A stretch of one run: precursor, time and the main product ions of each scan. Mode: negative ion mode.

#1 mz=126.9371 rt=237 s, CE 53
mz <- c(60.128, 63.247, 78.300, 82.946, 83.110)
intensity <- c(654, 876, 792, 1000, 770)

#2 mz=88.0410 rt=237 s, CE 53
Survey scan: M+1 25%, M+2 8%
mz <- c(59.014, 88.041)
intensity <- c(192, 1000)

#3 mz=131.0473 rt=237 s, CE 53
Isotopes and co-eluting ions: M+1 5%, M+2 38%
mz <- c(54.008, 85.066, 86.058, 88.041)
intensity <- c(174, 206, 211, 1000)

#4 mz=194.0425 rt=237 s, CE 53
mz <- c(79.958, 80.966, 91.975, 106.982, 124.009)
intensity <- c(1000, 106, 32, 107, 38)

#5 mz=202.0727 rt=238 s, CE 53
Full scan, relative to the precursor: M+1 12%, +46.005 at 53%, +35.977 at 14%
mz <- c(58.030, 69.932, 80.899, 91.973, 95.977, 112.042)
intensity <- c(1000, 627, 544, 738, 582, 770)

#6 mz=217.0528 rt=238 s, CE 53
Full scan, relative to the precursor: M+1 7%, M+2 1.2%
mz <- c(69.081, 115.022, 116.026, 122.857)
intensity <- c(316, 1000, 523, 409)

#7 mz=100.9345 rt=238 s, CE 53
mz <- c(59.657, 65.949, 66.416, 73.663, 76.260, 91.977)
intensity <- c(291, 319, 383, 316, 325, 1000)

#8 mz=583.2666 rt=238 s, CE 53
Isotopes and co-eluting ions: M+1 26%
mz <- c(65.907, 79.958, 83.102, 91.973, 91.978, 106.982, 305.328, 312.095, 327.365, 498.290, 583.268)
intensity <- c(132, 1000, 134, 365, 295, 160, 183, 168, 168, 679, 372)

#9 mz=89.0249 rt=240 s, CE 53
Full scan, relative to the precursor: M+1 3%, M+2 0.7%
mz <- c(71.014, 87.009, 89.025)
intensity <- c(32, 18, 1000)

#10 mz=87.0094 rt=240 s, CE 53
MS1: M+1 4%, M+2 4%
mz <- c(58.137, 70.131, 87.009)
intensity <- c(357, 324, 1000)

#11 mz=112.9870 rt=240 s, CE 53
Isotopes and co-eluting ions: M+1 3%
mz <- c(62.310, 64.783, 68.996, 70.393, 71.007, 74.519, 75.736, 85.003)
intensity <- c(69, 65, 1000, 79, 80, 77, 71, 90)

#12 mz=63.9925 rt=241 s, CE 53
mz <- c(50.689, 54.226, 61.496, 63.993)
intensity <- c(13, 14, 11, 1000)

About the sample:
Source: Rattus norvegicus
Acquired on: Thermo Q Exactive Orbitrap
Study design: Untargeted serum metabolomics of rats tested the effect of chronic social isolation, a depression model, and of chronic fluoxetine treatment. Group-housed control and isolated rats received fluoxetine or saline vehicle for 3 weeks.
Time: 3 weeks treatment
Treatment: fluoxetine
Dose: 15 mg/kg/day
Health: control (group housed)
Material: serum
Study: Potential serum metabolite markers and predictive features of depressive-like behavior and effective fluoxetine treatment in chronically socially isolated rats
